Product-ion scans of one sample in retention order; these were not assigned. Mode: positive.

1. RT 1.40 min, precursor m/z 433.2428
188.073 [0.36] | 191.018 [0.11] | 205.096 [0.45] | 206.140 [0.10] | 209.172 [0.07] | 210.050 [0.10]
227.079 [0.09] | 227.174 [0.22] | 228.117 [1.00] | 232.167 [0.09] | 249.062 [0.09] | 249.143 [0.07]
281.128 [0.10] | 301.210 [0.11] | 302.091 [0.07] | 377.139 [0.10] | 384.165 [0.08] | 409.815 [0.09]

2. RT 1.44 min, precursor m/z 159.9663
97.969 [0.84] | 113.965 [0.38] | 114.089 [0.22] | 128.962 [0.25] | 141.959 [1.00]

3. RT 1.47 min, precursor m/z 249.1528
113.965 [0.43] | 162.168 [0.10] | 170.011 [0.72] | 197.939 [0.10] | 204.124 [0.35] | 204.174 [0.28]
206.140 [1.00] | 213.120 [0.35] | 231.177 [0.10]

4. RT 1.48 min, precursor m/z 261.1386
84.045 [0.16] | 124.841 [0.03] | 130.072 [0.10] | 132.105 [0.78] | 133.035 [0.14] | 149.010 [0.16]
149.060 [0.12] | 152.102 [0.10] | 174.080 [0.14] | 182.080 [0.09] | 194.989 [0.15] | 243.145 [0.21]
244.118 [0.11] | 261.138 [1.00]

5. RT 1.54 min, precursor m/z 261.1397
129.068 [0.09] | 130.041 [0.13] | 132.103 [0.22] | 133.113 [0.11] | 142.051 [0.15] | 145.174 [0.03]
169.053 [0.14] | 170.115 [0.19] | 173.132 [0.12] | 198.139 [0.17] | 199.114 [0.12] | 213.088 [0.15]
227.142 [0.18] | 243.074 [0.03] | 243.150 [0.10] | 244.130 [0.12] | 245.111 [0.14] | 261.141 [1.00]

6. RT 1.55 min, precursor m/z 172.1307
118.068 [0.13] | 132.004 [0.15] | 154.124 [0.37] | 172.133 [1.00]

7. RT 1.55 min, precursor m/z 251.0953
103.041 [0.22] | 188.127 [0.18] | 206.135 [0.55] | 207.145 [0.15] | 235.120 [0.16] | 251.099 [1.00]

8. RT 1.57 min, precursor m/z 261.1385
86.097 [0.10] | 129.034 [0.10] | 130.057 [0.10] | 132.105 [0.27] | 144.931 [0.03] | 167.071 [0.07]
172.119 [0.09] | 187.038 [0.09] | 191.080 [0.09] | 198.112 [0.13] | 201.109 [0.12] | 214.089 [0.07]
219.938 [0.09] | 240.073 [0.08] | 243.138 [0.12] | 244.118 [0.09] | 245.099 [0.12] | 261.139 [1.00]

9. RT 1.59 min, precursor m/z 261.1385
86.098 [0.30] | 132.106 [0.31] | 134.964 [0.05] | 170.118 [0.05] | 243.131 [0.17] | 244.120 [0.16]
261.142 [1.00]

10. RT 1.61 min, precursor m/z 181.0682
95.976 [0.08] | 97.970 [0.11] | 121.066 [0.08] | 124.051 [0.11] | 124.064 [0.09] | 140.040 [0.03]
159.965 [0.06] | 181.071 [1.00]

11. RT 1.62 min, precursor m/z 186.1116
84.962 [0.52] | 99.971 [0.34] | 140.110 [0.44] | 145.997 [0.51] | 158.117 [0.38] | 162.968 [0.27]
181.954 [0.39] | 186.114 [1.00]

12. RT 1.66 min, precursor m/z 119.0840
91.054 [1.00] | 92.059 [0.18] | 119.082 [0.51]

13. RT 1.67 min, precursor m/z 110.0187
78.000 [0.37] | 89.513 [0.36] | 98.511 [1.00] | 110.020 [0.70]

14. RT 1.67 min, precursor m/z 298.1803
130.052 [0.17] | 136.078 [0.08] | 165.115 [0.08] | 179.184 [0.21] | 195.180 [0.19] | 219.176 [0.26]
225.122 [0.30] | 229.128 [0.25] | 235.122 [0.20] | 235.212 [0.18] | 237.216 [0.16] | 239.156 [0.22]
253.140 [1.00] | 265.945 [0.13] | 281.147 [0.14] | 283.198 [0.25]

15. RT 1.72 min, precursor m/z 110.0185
99.977 [0.20] | 110.021 [1.00]

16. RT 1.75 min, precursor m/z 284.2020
119.078 [0.07] | 121.048 [0.06] | 133.085 [0.22] | 191.080 [0.09] | 195.124 [0.04] | 211.027 [0.06]
221.104 [0.15] | 228.129 [0.04] | 239.150 [1.00] | 240.162 [0.16]

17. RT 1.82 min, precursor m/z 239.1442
89.062 [0.38] | 95.086 [0.20] | 107.074 [0.23] | 133.088 [1.00] | 141.163 [0.09] | 159.095 [0.19]
177.111 [0.27] | 180.991 [0.19] | 181.059 [0.20] | 195.103 [0.22]

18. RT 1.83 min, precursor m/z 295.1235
120.091 [0.10] | 132.104 [0.20] | 143.972 [0.11] | 149.056 [0.12] | 165.117 [0.08] | 166.087 [1.00]
167.096 [0.17] | 182.081 [0.11] | 206.998 [0.23] | 223.092 [0.19] | 247.100 [0.33] | 251.190 [0.15]
260.191 [0.16] | 271.000 [0.13] | 278.100 [0.15] | 279.111 [0.12] | 293.111 [0.11] | 295.127 [0.56]

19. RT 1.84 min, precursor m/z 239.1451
84.079 [0.11] | 86.108 [0.18] | 89.065 [0.30] | 117.956 [0.15] | 123.116 [0.16] | 133.086 [1.00]
165.111 [0.06] | 169.050 [0.08] | 177.111 [0.26] | 182.078 [0.12] | 193.149 [0.06] | 195.121 [0.18]
203.105 [0.11] | 220.067 [0.13] | 220.222 [0.11] | 224.127 [0.16] | 234.147 [0.08]

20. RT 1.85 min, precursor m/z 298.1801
103.040 [0.12] | 111.052 [0.15] | 131.071 [0.23] | 143.997 [0.13] | 161.094 [0.13] | 180.112 [0.10]
207.117 [0.10] | 228.998 [0.15] | 235.110 [0.12] | 237.128 [0.10] | 253.127 [1.00] | 255.131 [0.11]
257.250 [0.39] | 258.254 [0.11] | 280.149 [0.19] | 281.259 [0.10] | 283.173 [0.44] | 296.102 [0.12]

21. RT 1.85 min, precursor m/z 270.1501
100.128 [0.34] | 103.040 [0.70] | 131.070 [0.23] | 133.091 [0.52] | 163.077 [0.22] | 180.109 [0.20]
193.199 [0.27] | 203.182 [0.27] | 207.118 [0.27] | 214.916 [0.17] | 219.129 [0.26] | 227.167 [0.22]
234.102 [0.25] | 237.132 [0.21] | 253.049 [0.20] | 253.129 [1.00] | 268.165 [0.22] | 270.152 [0.21]

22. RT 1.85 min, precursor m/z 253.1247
104.045 [0.31] | 121.089 [0.31] | 133.086 [0.48] | 163.099 [1.00] | 168.101 [0.34] | 178.919 [0.31]
206.141 [0.25] | 207.121 [0.40] | 211.121 [0.29] | 223.872 [0.09]

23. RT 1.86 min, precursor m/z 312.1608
182.082 [0.28] | 191.094 [0.10] | 192.869 [0.15] | 205.125 [0.29] | 253.058 [0.16] | 253.253 [0.12]
266.164 [0.20] | 267.111 [0.31] | 267.934 [0.10] | 272.882 [0.18] | 293.109 [0.23] | 297.169 [0.17]
297.183 [0.21] | 312.163 [1.00]

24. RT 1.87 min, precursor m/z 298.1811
99.046 [0.13] | 163.101 [0.17] | 166.084 [0.13] | 182.080 [0.22] | 195.123 [0.14] | 207.129 [0.18]
239.235 [0.15] | 253.128 [0.99] | 254.134 [0.18] | 256.989 [0.15] | 275.253 [0.14] | 279.133 [0.12]
280.092 [0.14] | 280.146 [0.13] | 283.176 [0.60] | 285.078 [0.18] | 296.132 [0.19] | 298.183 [1.00]

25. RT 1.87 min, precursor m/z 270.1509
103.040 [0.16] | 104.099 [0.03] | 133.084 [0.09] | 197.878 [0.03] | 207.123 [0.13] | 219.128 [0.19]
227.174 [0.08] | 233.085 [0.11] | 235.114 [0.13] | 239.146 [0.06] | 253.130 [1.00] | 254.132 [0.27]

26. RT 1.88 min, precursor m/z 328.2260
89.056 [0.10] | 131.931 [0.06] | 132.067 [0.05] | 133.076 [0.12] | 163.053 [0.09] | 209.086 [0.08]
212.092 [0.07] | 221.099 [0.04] | 260.253 [0.05] | 264.868 [0.05] | 267.146 [0.09] | 282.056 [0.06]
282.174 [0.07] | 283.175 [1.00] | 312.191 [0.07] | 326.180 [0.06] | 326.222 [0.07] | 326.299 [0.07]

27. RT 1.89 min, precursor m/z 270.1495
133.086 [0.07] | 133.115 [0.12] | 147.068 [0.08] | 163.101 [0.08] | 169.086 [0.04] | 184.129 [0.06]
206.933 [0.05] | 207.122 [0.11] | 222.902 [0.06] | 222.995 [0.08] | 226.150 [0.05] | 234.111 [0.05]
235.116 [0.15] | 251.109 [0.09] | 253.129 [1.00] | 254.139 [0.21] | 254.752 [0.03]

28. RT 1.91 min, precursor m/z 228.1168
128.949 [0.13] | 145.933 [0.10] | 149.134 [0.06] | 164.986 [0.14] | 166.087 [0.06] | 186.949 [0.04]
188.057 [0.10] | 188.968 [0.10] | 203.943 [0.13] | 209.084 [0.10] | 210.145 [0.09] | 211.085 [0.08]
228.119 [1.00]

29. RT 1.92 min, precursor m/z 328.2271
98.985 [0.05] | 133.085 [0.09] | 147.078 [0.10] | 156.081 [0.07] | 193.030 [0.09] | 243.140 [0.06]
265.130 [0.20] | 268.118 [0.05] | 282.155 [0.07] | 283.177 [1.00] | 284.179 [0.17] | 285.025 [0.08]
285.185 [0.06] | 291.147 [0.06] | 310.194 [0.06] | 326.170 [0.15] | 326.296 [0.07] | 328.231 [0.86]

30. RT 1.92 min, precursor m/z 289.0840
84.044 [0.10] | 123.043 [0.77] | 136.955 [0.52] | 144.097 [0.67] | 151.133 [0.76] | 167.105 [0.54]
223.134 [0.68] | 224.087 [0.69] | 231.082 [0.79] | 265.023 [0.44] | 284.325 [0.30] | 287.108 [1.00]

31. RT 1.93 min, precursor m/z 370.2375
103.039 [0.43] | 132.101 [1.00] | 150.125 [0.58] | 175.108 [0.43] | 177.141 [0.41] | 182.080 [0.45]
220.164 [0.38] | 262.164 [0.48] | 278.176 [0.81] | 297.071 [0.34] | 308.208 [0.12] | 309.150 [0.40]
309.290 [0.08] | 321.025 [0.56] | 326.221 [0.30] | 338.158 [0.38] | 355.147 [0.63]

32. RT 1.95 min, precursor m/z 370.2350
102.054 [0.74] | 114.094 [0.72] | 117.018 [0.79] | 140.065 [0.12] | 150.039 [0.12] | 175.115 [0.67]
220.148 [0.40] | 221.242 [0.57] | 222.162 [0.63] | 241.154 [0.43] | 264.918 [0.13] | 266.171 [0.66]
309.148 [0.37] | 324.208 [0.40] | 326.221 [0.65] | 333.118 [0.71] | 355.156 [1.00]

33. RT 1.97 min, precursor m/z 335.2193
91.055 [0.12] | 119.085 [0.18] | 150.128 [1.00] | 151.133 [0.06]

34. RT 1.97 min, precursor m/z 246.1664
85.031 [0.04] | 175.121 [0.08] | 181.073 [0.11] | 187.101 [0.26] | 199.129 [0.06] | 201.069 [0.07]
206.137 [0.10] | 228.097 [0.09] | 246.169 [1.00]

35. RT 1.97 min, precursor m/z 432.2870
91.054 [0.04] | 119.086 [0.09] | 147.083 [0.05] | 150.127 [1.00] | 151.130 [0.15] | 182.091 [0.04]
189.127 [0.06] | 228.120 [0.17] | 261.135 [0.05] | 294.071 [0.04] | 325.200 [0.02] | 328.186 [0.04]
349.742 [0.05] | 351.070 [0.03] | 371.025 [0.02] | 412.072 [0.02] | 414.075 [0.06] | 430.121 [0.04]

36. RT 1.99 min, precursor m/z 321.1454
150.126 [0.04] | 285.142 [0.05] | 297.013 [0.04] | 302.069 [0.05] | 303.142 [1.00] | 303.198 [0.09]
319.131 [0.12]

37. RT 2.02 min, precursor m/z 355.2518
119.085 [0.11] | 131.065 [0.17] | 147.064 [0.13] | 150.129 [1.00] | 151.129 [0.19] | 160.094 [0.15]
161.107 [0.14] | 206.135 [0.14] | 231.121 [0.12] | 248.159 [0.15] | 250.162 [0.12] | 282.192 [0.09]
309.150 [0.12] | 309.224 [0.14] | 310.190 [0.13] | 312.000 [0.15] | 320.187 [0.11] | 343.937 [0.08]

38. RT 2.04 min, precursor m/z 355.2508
91.058 [0.23] | 115.089 [0.10] | 116.074 [0.12] | 117.019 [0.11] | 119.081 [0.13] | 119.093 [0.13]
120.090 [0.11] | 150.129 [1.00] | 160.100 [0.25] | 204.123 [0.12] | 248.158 [0.09] | 279.154 [0.10]
280.854 [0.10] | 299.204 [0.12] | 310.185 [0.54] | 319.039 [0.11] | 336.205 [0.10] | 337.203 [0.10]

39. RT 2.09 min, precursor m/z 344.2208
116.073 [0.29] | 131.069 [0.29] | 152.076 [0.27] | 170.057 [0.24] | 175.090 [0.27] | 175.108 [0.29]
178.898 [0.07] | 197.129 [0.22] | 210.161 [0.16] | 213.103 [0.31] | 245.132 [0.32] | 246.007 [0.32]
263.150 [1.00] | 278.145 [0.16] | 292.109 [0.25] | 299.125 [0.24] | 315.027 [0.27] | 342.215 [0.71]

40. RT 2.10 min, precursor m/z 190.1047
102.058 [0.09] | 118.084 [0.06] | 141.988 [0.06] | 144.046 [0.07] | 144.102 [1.00] | 148.974 [0.06]
153.128 [0.09] | 172.101 [0.19] | 173.216 [0.03] | 190.107 [0.32]

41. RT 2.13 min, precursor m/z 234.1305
101.060 [0.68] | 169.093 [1.00] | 188.124 [0.83] | 216.135 [0.88] | 217.095 [0.91]

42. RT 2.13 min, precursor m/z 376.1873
129.054 [0.11] | 141.102 [0.08] | 185.086 [0.11] | 188.125 [0.08] | 190.100 [0.11] | 228.118 [0.09]
253.182 [0.05] | 257.107 [0.06] | 271.173 [0.11] | 274.123 [0.08] | 283.169 [0.09] | 291.057 [0.05]
315.102 [0.07] | 331.144 [0.07] | 340.979 [0.11] | 357.312 [0.09] | 376.191 [1.00]

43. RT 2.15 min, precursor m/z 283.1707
89.061 [1.00] | 89.078 [0.21] | 133.084 [0.96] | 161.079 [0.16] | 163.078 [0.17] | 177.114 [0.97]
183.051 [0.04] | 189.099 [0.18] | 195.127 [0.22] | 217.037 [0.15] | 218.154 [0.20] | 237.139 [0.25]
239.145 [0.32] | 267.142 [0.40]

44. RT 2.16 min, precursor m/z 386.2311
163.102 [0.34] | 177.110 [0.27] | 201.042 [0.25] | 224.081 [0.38] | 226.102 [0.57] | 228.113 [1.00]
229.131 [0.36] | 234.126 [0.54] | 239.069 [0.28] | 292.960 [0.36] | 310.176 [0.30] | 318.863 [0.27]
323.171 [0.26] | 340.193 [0.35] | 341.182 [0.38] | 352.240 [0.33] | 384.197 [0.34] | 384.229 [0.60]

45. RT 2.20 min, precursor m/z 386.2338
115.084 [0.45] | 150.123 [0.41] | 160.063 [0.41] | 174.110 [0.44] | 204.105 [0.46] | 204.975 [0.52]
214.144 [0.42] | 219.066 [0.45] | 228.125 [1.00] | 271.079 [0.49] | 295.210 [0.43] | 302.842 [0.40]
341.184 [0.97] | 342.184 [0.54] | 350.173 [0.46] | 352.163 [0.46] | 384.214 [0.43] | 384.259 [0.43]

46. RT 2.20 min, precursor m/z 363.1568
87.047 [0.06] | 185.080 [0.06] | 186.084 [0.06] | 206.141 [0.04] | 222.055 [0.05] | 289.128 [0.04]
296.059 [0.07] | 303.151 [0.04] | 305.153 [0.18] | 305.180 [0.06] | 306.134 [0.05] | 306.178 [0.08]
307.181 [0.05] | 325.092 [0.04] | 336.036 [0.05] | 344.217 [0.04] | 347.163 [0.12] | 363.162 [1.00]

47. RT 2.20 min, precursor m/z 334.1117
110.072 [0.05] | 114.057 [0.07] | 157.133 [0.04] | 183.100 [0.07] | 189.093 [0.08] | 201.041 [0.07]
218.106 [0.05] | 223.001 [0.05] | 223.062 [0.12] | 244.083 [0.07] | 251.031 [0.08] | 275.112 [0.86]
276.119 [0.15] | 278.116 [0.07] | 316.130 [0.10] | 330.995 [0.04] | 332.164 [1.00]

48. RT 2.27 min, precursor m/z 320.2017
111.056 [0.09] | 136.071 [0.07] | 156.073 [0.07] | 161.121 [0.08] | 165.061 [0.07] | 165.090 [0.07]
167.076 [0.07] | 188.117 [0.08] | 201.113 [0.93] | 202.118 [0.25] | 203.133 [0.10] | 240.126 [0.07]
257.219 [0.06] | 272.153 [0.09] | 275.051 [0.09] | 301.175 [0.07] | 302.104 [0.07] | 320.203 [1.00]

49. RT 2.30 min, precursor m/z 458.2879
95.088 [0.19] | 105.075 [0.21] | 130.158 [0.18] | 153.096 [0.17] | 159.086 [0.17] | 161.096 [0.17]
172.094 [0.24] | 177.095 [0.20] | 209.100 [0.18] | 230.942 [0.19] | 257.097 [0.20] | 262.140 [0.16]
318.097 [0.24] | 320.178 [0.20] | 377.177 [0.25] | 389.269 [0.18] | 392.265 [0.19] | 458.295 [1.00]

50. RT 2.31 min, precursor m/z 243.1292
84.047 [0.05] | 86.096 [0.16] | 132.108 [0.10] | 197.129 [1.00] | 198.133 [0.41] | 202.039 [0.07]
207.114 [0.08] | 207.138 [0.02] | 208.099 [0.10] | 225.126 [0.09] | 225.147 [0.08] | 226.133 [0.08]

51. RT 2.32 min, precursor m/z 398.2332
102.053 [0.35] | 103.040 [0.87] | 129.070 [0.40] | 144.068 [0.42] | 160.099 [0.59] | 204.127 [0.83]
212.121 [0.34] | 221.152 [0.34] | 235.121 [0.58] | 248.147 [1.00] | 249.149 [0.35] | 266.172 [0.35]
292.172 [0.56] | 334.179 [0.37] | 338.108 [0.41] | 355.151 [0.45] | 355.214 [0.50] | 380.229 [0.38]

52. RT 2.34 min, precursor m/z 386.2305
118.052 [0.17] | 130.084 [0.12] | 133.085 [0.14] | 138.100 [0.12] | 174.116 [0.15] | 174.145 [0.19]
341.184 [1.00] | 342.185 [0.39] | 342.214 [0.15] | 343.186 [0.10] | 346.943 [0.13] | 350.215 [0.53]
353.160 [0.15] | 367.202 [0.18] | 368.225 [0.11] | 368.305 [0.11] | 384.175 [0.21] | 384.205 [0.11]

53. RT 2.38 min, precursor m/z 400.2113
103.039 [0.83] | 116.072 [0.19] | 160.104 [0.17] | 191.095 [0.20] | 220.152 [0.31] | 248.149 [0.54]
279.144 [0.28] | 292.176 [0.22] | 309.161 [0.37] | 310.161 [0.20] | 341.173 [0.18] | 354.174 [0.19]
354.213 [0.71] | 355.159 [0.97] | 355.216 [0.23] | 385.206 [0.97] | 386.217 [0.21] | 398.238 [1.00]

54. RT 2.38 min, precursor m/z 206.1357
100.987 [0.39] | 109.099 [0.56] | 158.103 [0.10] | 159.040 [0.39] | 170.118 [1.00] | 171.086 [0.42]
175.995 [0.33] | 186.954 [0.35] | 188.130 [0.37] | 193.015 [0.09]

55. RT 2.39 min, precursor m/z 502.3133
83.050 [0.05] | 91.059 [0.04] | 103.058 [0.03] | 114.091 [0.04] | 229.159 [0.03] | 233.163 [0.03]
270.133 [0.07] | 291.111 [0.03] | 299.115 [0.03] | 308.209 [0.10] | 309.215 [0.03] | 310.183 [0.03]
310.228 [0.03] | 319.199 [0.03] | 326.214 [0.03] | 352.226 [0.05] | 385.188 [0.03] | 502.319 [1.00]

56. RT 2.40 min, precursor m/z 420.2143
85.065 [0.37] | 120.081 [0.34] | 122.058 [0.31] | 181.103 [0.34] | 246.109 [0.36] | 248.231 [0.30]
252.096 [0.29] | 325.120 [0.26] | 354.181 [0.32] | 355.176 [0.26] | 357.199 [0.26] | 363.162 [1.00]
375.164 [0.25] | 401.239 [0.29] | 403.242 [0.32] | 406.135 [0.33] | 418.231 [0.32] | 418.281 [0.31]

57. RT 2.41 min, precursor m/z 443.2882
116.069 [0.06] | 160.098 [0.05] | 183.109 [0.05] | 204.121 [0.19] | 248.153 [0.21] | 265.174 [0.04]
292.174 [0.14] | 370.239 [0.08] | 371.247 [0.04] | 380.227 [0.21] | 398.237 [1.00] | 398.282 [0.05]
399.236 [0.12] | 399.797 [0.04] | 400.241 [0.04] | 437.230 [0.04] | 441.249 [0.04] | 441.521 [0.05]

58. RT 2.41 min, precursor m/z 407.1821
89.046 [0.28] | 129.109 [0.34] | 130.068 [0.39] | 177.162 [0.24] | 219.059 [0.24] | 225.110 [0.29]
231.079 [0.23] | 233.175 [0.32] | 237.071 [0.22] | 267.188 [0.24] | 291.131 [0.30] | 305.159 [0.30]
349.184 [1.00] | 350.201 [0.36] | 353.210 [0.28] | 364.844 [0.23] | 389.180 [0.22] | 392.200 [0.28]

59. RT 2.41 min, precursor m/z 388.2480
89.060 [0.05] | 133.087 [0.13] | 177.108 [0.04] | 221.138 [0.04] | 283.174 [0.04] | 371.228 [1.00]
372.234 [0.19]

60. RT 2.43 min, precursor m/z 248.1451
85.078 [0.04] | 101.052 [0.04] | 117.090 [0.07] | 118.088 [0.17] | 124.075 [0.04] | 140.107 [0.04]
166.128 [0.06] | 170.131 [0.04] | 188.128 [1.00] | 189.131 [0.14] | 203.053 [0.05] | 206.141 [0.08]
214.122 [0.05] | 219.012 [0.04] | 230.140 [0.04]

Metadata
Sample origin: Homo sapiens
Acquired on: maXis
Study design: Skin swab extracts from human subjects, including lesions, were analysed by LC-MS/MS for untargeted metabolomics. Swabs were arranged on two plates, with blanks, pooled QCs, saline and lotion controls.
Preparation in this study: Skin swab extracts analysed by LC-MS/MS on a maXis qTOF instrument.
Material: skin swab extract
Project: skin swabs
